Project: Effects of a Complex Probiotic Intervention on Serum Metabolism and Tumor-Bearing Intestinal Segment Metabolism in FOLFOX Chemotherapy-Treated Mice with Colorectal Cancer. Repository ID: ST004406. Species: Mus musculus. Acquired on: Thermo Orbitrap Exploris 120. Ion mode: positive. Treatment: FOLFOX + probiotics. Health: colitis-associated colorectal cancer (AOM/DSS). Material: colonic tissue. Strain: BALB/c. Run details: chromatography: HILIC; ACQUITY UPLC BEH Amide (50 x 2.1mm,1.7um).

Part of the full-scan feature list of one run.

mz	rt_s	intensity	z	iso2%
148.097	172	3.5e5	-	-
146.076	172	2.5e5	-	-
593.535	172	2.4e5	-	-
524.036	172	2.4e5	-	-
153.088	172	2.3e5	-	-
243.101	172	2.8e6	-	-
398.033	172	1.5e6	1	11
73.084	172	1.5e6	-	-
330.010	172	1.3e6	1	-
481.258	172	1.1e6	-	-
119.084	172	4.6e5	-	-
241.103	172	3.3e5	-	-
383.068	172	2.9e5	-	-
765.142	172	2.6e5	-	-
314.137	172	2.2e5	-	-
234.027	172	2.1e5	-	-
204.995	173	1.5e6	-	-
265.070	173	1.0e6	1	16
273.006	173	6.4e5	-	-
288.983	173	6.4e5	-	-
219.097	173	4.6e5	-	-
200.077	173	4.6e5	-	-
390.085	173	4.4e5	-	-
686.010	173	2.2e5	-	-
670.034	173	2.0e5	-	-
479.242	174	1.2e6	-	-
278.117	174	6.2e5	-	-
233.113	174	4.1e5	-	-
310.965	174	3.8e5	-	-
420.017	174	2.9e5	-	-
420.000	174	2.8e5	-	-
294.988	174	2.7e5	-	-
313.162	174	2.5e5	-	-
287.052	174	2.3e5	-	-
222.059	174	2.0e5	-	-
245.972	174	1.9e5	-	-
146.165	174	2.4e6	1	-
242.150	174	1.1e6	-	-
569.289	174	7.3e5	-	-
557.125	174	4.5e5	-	-
98.975	174	4.3e5	-	-
223.031	174	3.9e5	-	-
131.094	174	3.5e5	-	-
371.265	174	2.9e5	-	-
212.103	174	2.7e5	-	-
435.976	174	2.4e5	-	-
104.992	174	1.8e5	-	-
165.054	175	2.1e6	-	-
119.118	175	2.1e6	-	-
83.060	175	1.8e6	-	-
106.086	175	1.8e6	-	-
124.024	175	1.7e6	1	-
74.096	175	1.2e6	-	-
136.076	175	1.0e6	-	-
329.065	175	8.3e5	-	-
200.023	175	7.8e5	-	-
147.044	175	7.1e5	-	-
232.154	175	6.7e5	-	-
310.140	175	6.1e5	-	-
264.071	175	6.0e5	-	-
345.043	175	5.2e5	-	-
307.095	175	4.6e5	-	-
85.076	175	4.2e5	-	-
162.112	175	4.2e5	-	-
316.187	175	4.1e5	-	-
454.080	175	3.8e5	-	-
123.044	175	3.8e5	-	-
101.107	175	3.5e5	-	-
280.049	175	3.1e5	-	-
129.102	175	2.5e5	-	-
98.071	175	2.2e5	-	-
229.994	175	1.9e5	-	-
111.092	175	1.8e5	-	-
188.175	176	1.7e6	-	-
141.066	176	1.5e6	-	-
309.138	176	1.5e6	-	-
129.113	176	1.3e6	1	-
169.986	176	1.1e6	-	-
188.128	176	9.0e5	-	-
185.960	176	6.5e5	-	-
97.076	176	5.4e5	-	-
170.063	176	3.5e5	-	-
168.025	176	2.7e5	-	-
332.956	176	2.0e5	-	-
316.982	176	2.0e5	-	-
200.176	176	1.9e5	-	-
571.305	176	1.7e6	-	-
318.191	176	1.5e6	-	-
188.074	176	6.9e5	-	-
161.128	176	5.0e5	-	-
158.012	177	9.3e5	-	-
450.101	177	3.7e5	-	-
434.127	177	2.9e5	-	-
85.030	178	2.9e6	-	-
145.049	178	2.7e6	-	-
214.039	178	2.6e6	-	-
198.061	178	2.0e6	-	-
85.028	178	1.8e6	-	-
239.087	178	1.6e6	-	-
130.086	178	1.5e6	-	-
255.065	178	1.4e6	-	-
144.102	178	1.2e6	-	-
100.113	178	8.9e5	-	-
286.114	178	7.5e5	-	-
216.072	178	6.7e5	-	-
85.027	178	5.0e5	-	-
202.783	178	4.4e5	-	-
104.104	178	4.0e5	-	-
305.207	178	2.9e6	-	-
323.218	178	2.8e6	-	-
237.181	178	4.3e5	-	-
329.032	178	4.1e5	-	-
205.475	178	3.6e5	-	-
323.039	179	2.4e6	-	-
201.934	179	7.2e5	-	-
160.901	180	2.6e6	-	-
156.149	180	4.5e5	-	-
278.952	180	2.7e6	1	-
183.005	180	2.5e6	-	-
376.929	180	2.3e6	1	34
203.175	180	2.2e6	-	-
294.929	180	1.9e6	-	-
140.047	180	1.9e6	-	-
289.959	180	1.7e6	-	-
156.042	180	1.3e6	-	-
119.118	180	1.3e6	-	-
193.980	180	1.3e6	-	-
342.054	180	1.3e6	-	-
139.914	180	9.7e5	-	-
279.110	180	8.6e5	-	-
189.967	180	5.0e5	-	-
193.961	180	4.3e5	-	-
196.952	180	4.0e5	-	-
120.966	180	3.5e5	-	-
164.128	180	2.5e5	-	-
387.936	181	2.3e6	-	-
218.943	181	2.2e6	-	-
438.033	181	1.9e6	-	-
392.906	181	1.3e6	-	-
474.906	181	9.7e5	1	39
485.913	181	9.4e5	-	-
193.998	181	8.8e5	-	-
583.890	181	8.0e5	-	-
237.892	181	6.5e5	-	-
274.910	181	4.9e5	-	-
176.888	181	4.2e5	-	-
394.904	181	3.2e5	-	-
456.830	181	2.5e5	-	-
492.882	181	2.2e5	-	-
114.893	181	2.2e5	-	-
331.822	181	2.1e5	-	-
293.858	181	1.9e5	-	-
152.022	181	1.9e5	-	-
434.867	182	2.7e6	-	-
584.814	182	2.6e6	1	53
960.691	182	1.9e6	1	-
866.690	182	1.9e6	-	-
414.897	182	1.8e6	1	34
334.873	182	1.5e6	-	-
140.936	182	1.3e6	-	-
767.718	182	1.2e6	-	-
512.874	182	1.2e6	-	-
608.718	182	9.4e5	-	-
737.706	182	8.7e5	-	-
122.924	182	8.0e5	-	-
166.951	182	7.9e5	-	-
786.692	182	7.7e5	-	-
1062.638	182	7.6e5	-	-
514.833	182	6.8e5	-	-
610.851	182	6.5e5	-	-
490.883	182	6.3e5	-	-
572.882	182	5.7e5	-	-
320.876	182	5.4e5	-	-
432.851	182	5.0e5	-	-
490.833	182	4.8e5	-	-
454.832	182	4.0e5	-	-
74.085	182	4.0e5	-	-
334.919	182	3.9e5	-	-
572.762	182	3.6e5	-	-
588.860	182	3.5e5	-	-
614.813	182	3.0e5	-	-
710.793	182	2.7e5	-	-
432.792	182	2.5e5	-	-
381.159	182	2.2e5	-	-
670.859	182	2.2e5	-	-
375.803	182	2.1e5	-	-
192.906	182	2.6e6	-	-
962.680	182	2.4e6	1	-
668.738	182	2.0e6	1	-
768.701	182	1.8e6	-	-
964.661	182	1.7e6	1	-
532.805	182	1.6e6	-	-
318.878	182	1.5e6	-	-
388.860	182	1.3e6	-	-
474.803	182	1.1e6	-	-
376.825	182	1.0e6	-	-
835.684	182	8.3e5	-	-
717.739	182	8.2e5	-	-
728.761	182	8.0e5	-	-
804.672	182	7.5e5	-	-
624.750	182	7.1e5	-	-
736.712	182	7.0e5	-	-
220.901	182	6.8e5	-	-
610.720	182	6.4e5	-	-
837.666	182	5.8e5	-	-
706.696	182	5.7e5	-	-
534.805	182	5.7e5	-	-
112.896	182	5.3e5	-	-
433.844	182	5.3e5	-	-
390.858	182	5.3e5	-	-
886.655	182	4.9e5	-	-
787.682	182	4.7e5	-	-
514.871	182	4.4e5	-	-
212.068	182	4.3e5	-	-
722.727	182	4.3e5	-	-
335.868	182	4.0e5	-	-
572.783	182	3.9e5	-	-
887.645	182	3.7e5	1	-
434.849	182	3.6e5	-	-
308.849	182	3.5e5	-	-
588.811	182	3.5e5	-	-
516.832	182	3.3e5	-	-
612.815	182	3.2e5	-	-
574.880	182	3.2e5	-	-
77.928	182	2.7e5	-	-
552.809	182	2.5e5	-	-
208.014	182	2.5e5	-	-
334.864	182	2.2e5	-	-
138.931	182	2.1e5	-	-
70.088	182	2.1e5	-	-
150.919	182	1.9e5	-	-
630.782	183	2.7e6	1	48
428.796	183	2.6e6	-	-
274.852	183	1.8e6	-	-
374.809	183	1.4e6	-	-
570.760	183	9.9e5	-	-
526.772	183	8.9e5	-	-
806.650	183	8.9e5	1	67
534.784	183	7.4e5	-	-
378.842	183	7.1e5	-	-
194.905	183	6.3e5	-	-
294.879	183	6.0e5	-	-
276.850	183	5.9e5	-	-
376.806	183	4.9e5	-	-
184.885	183	4.1e5	-	-
282.862	183	3.8e5	-	-
730.741	183	3.8e5	-	-
380.839	183	3.4e5	-	-
968.619	183	3.4e5	-	-
536.786	183	3.0e5	-	-
476.782	183	2.3e5	-	-
180.871	184	2.2e6	-	-
332.817	184	1.9e6	-	-
414.762	184	1.4e6	-	-
474.764	184	1.2e6	-	-
632.761	184	1.1e6	1	47
670.718	184	8.1e5	-	-
634.740	184	7.5e5	-	-
510.741	184	7.3e5	-	-
182.888	184	7.1e5	-	-
280.865	184	6.6e5	-	-
572.737	184	6.5e5	-	-
222.823	184	6.2e5	-	-
476.763	184	5.4e5	-	-
334.814	184	2.9e5	-	-
512.740	184	2.6e5	-	-
574.742	184	2.6e5	-	-
203.982	184	2.3e5	-	-
98.926	184	2.3e5	-	-
566.708	184	1.9e5	-	-
86.909	184	2.2e6	-	-
672.696	184	5.7e5	-	-
636.719	184	5.7e5	-	-
674.676	184	5.1e5	-	-
574.719	184	4.4e5	-	-
536.764	184	4.3e5	-	-
138.919	184	4.1e5	-	-
774.632	184	3.2e5	-	-
550.676	184	2.7e5	-	-
224.821	184	2.6e5	-	-
512.719	184	2.5e5	-	-
416.761	184	2.2e5	-	-
468.731	184	2.1e5	-	-
376.788	185	1.2e6	-	-
234.840	185	9.0e5	-	-
276.831	185	8.9e5	-	-
478.742	185	6.8e5	-	-
452.699	185	5.3e5	-	-
318.783	185	4.1e5	-	-
305.093	185	3.7e5	-	-
338.832	185	3.2e5	-	-
278.829	185	2.5e5	-	-
140.878	185	2.2e5	-	-
438.788	185	2.1e5	-	-
373.133	185	1.9e5	-	-
370.754	186	2.5e6	-	-
414.744	186	1.7e6	-	-
174.124	186	1.4e6	-	-
372.752	186	1.0e6	-	-
378.786	186	4.4e5	-	-
120.048	186	3.7e5	-	-
120.096	186	2.6e5	-	-
454.697	186	2.5e5	-	-
736.676	186	2.4e5	-	-
161.092	186	1.8e5	-	-
638.699	186	1.9e6	1	56
476.744	186	1.7e6	-	-
162.112	186	1.4e6	-	-
576.699	186	1.2e6	1	52
260.171	186	1.0e6	1	39
676.654	186	1.0e6	1	73
514.699	186	9.0e5	-	-
416.742	186	7.0e5	-	-
738.654	186	5.5e5	1	70
776.612	186	5.2e5	1	86
538.743	186	4.7e5	-	-
227.031	186	4.5e5	-	-
516.698	186	4.4e5	-	-
876.570	186	4.3e5	1	88
255.145	186	4.1e5	-	-
614.654	186	3.2e5	1	73
540.742	186	2.4e5	-	-
642.698	186	2.4e5	-	-
814.571	186	2.4e5	-	-
396.790	186	2.2e5	-	-
335.791	186	2.0e5	-	-
416.864	186	1.9e5	-	-
880.564	186	1.8e5	-	-
680.653	186	1.8e5	-	-
415.738	187	5.2e5	-	-
838.612	187	4.3e5	1	82
354.780	187	3.0e5	-	-
477.739	187	2.9e5	-	-
417.737	187	2.6e5	-	-
398.770	187	2.0e5	-	-
622.726	187	2.0e5	-	-
377.782	187	2.0e5	-	-
277.104	187	2.0e5	-	-
978.525	187	1.9e5	-	-
256.082	188	5.9e5	-	-
176.128	188	4.7e5	-	-
83.060	188	1.4e6	-	-
274.151	188	3.3e5	-	-
167.244	189	2.8e6	-	-
131.118	189	1.5e6	1	-
83.120	189	1.2e6	-	-
122.082	189	8.5e5	-	-
170.254	189	5.7e5	-	-
159.194	189	5.1e5	-	-
125.086	189	4.9e5	-	-
333.793	189	4.4e5	-	-
107.114	189	2.0e5	-	-
177.087	190	2.5e5	-	-
146.081	190	6.9e5	-	-
196.097	191	8.3e5	-	-
259.140	191	3.9e5	-	-
303.191	191	3.8e5	-	-
332.031	191	2.2e5	-	-
148.097	192	1.6e6	-	-
205.118	192	4.5e5	-	-
124.024	192	3.6e5	-	-
186.112	192	2.9e5	-	-
362.109	192	2.5e5	-	-
100.075	192	2.2e5	-	-
194.117	192	1.9e5	-	-
302.218	192	1.8e5	-	-
112.087	193	1.7e6	1	10
199.119	193	1.4e6	-	-
184.090	193	1.2e6	-	-
283.062	193	1.2e6	-	-
298.813	193	8.3e5	-	-
201.117	193	7.1e5	1	-
195.881	193	4.7e5	-	-
99.092	193	4.6e5	-	-
117.102	193	4.0e5	-	-
228.080	193	3.8e5	-	-
216.868	193	3.6e5	-	-
300.811	193	2.9e5	-	-
157.097	193	2.9e5	-	-
277.826	193	2.7e5	-	-
85.076	193	2.6e5	-	-
88.087	193	2.5e5	-	-
120.065	193	2.4e5	-	-
111.055	193	2.3e5	-	-
182.081	193	1.8e5	-	-
168.077	193	1.8e5	-	-
173.103	193	2.6e6	1	3
118.086	193	1.9e6	1	16
74.096	193	1.3e6	-	-
143.081	193	9.2e5	-	-
75.055	193	9.0e5	-	-
120.011	193	5.7e5	-	-
127.123	193	5.3e5	-	-
207.097	193	5.1e5	-	-
274.274	193	4.3e5	1	-
84.081	193	4.1e5	-	-
172.072	193	3.2e5	-	-
167.048	193	2.9e5	-	-
176.871	193	2.4e5	-	-
516.314	193	2.3e5	-	-
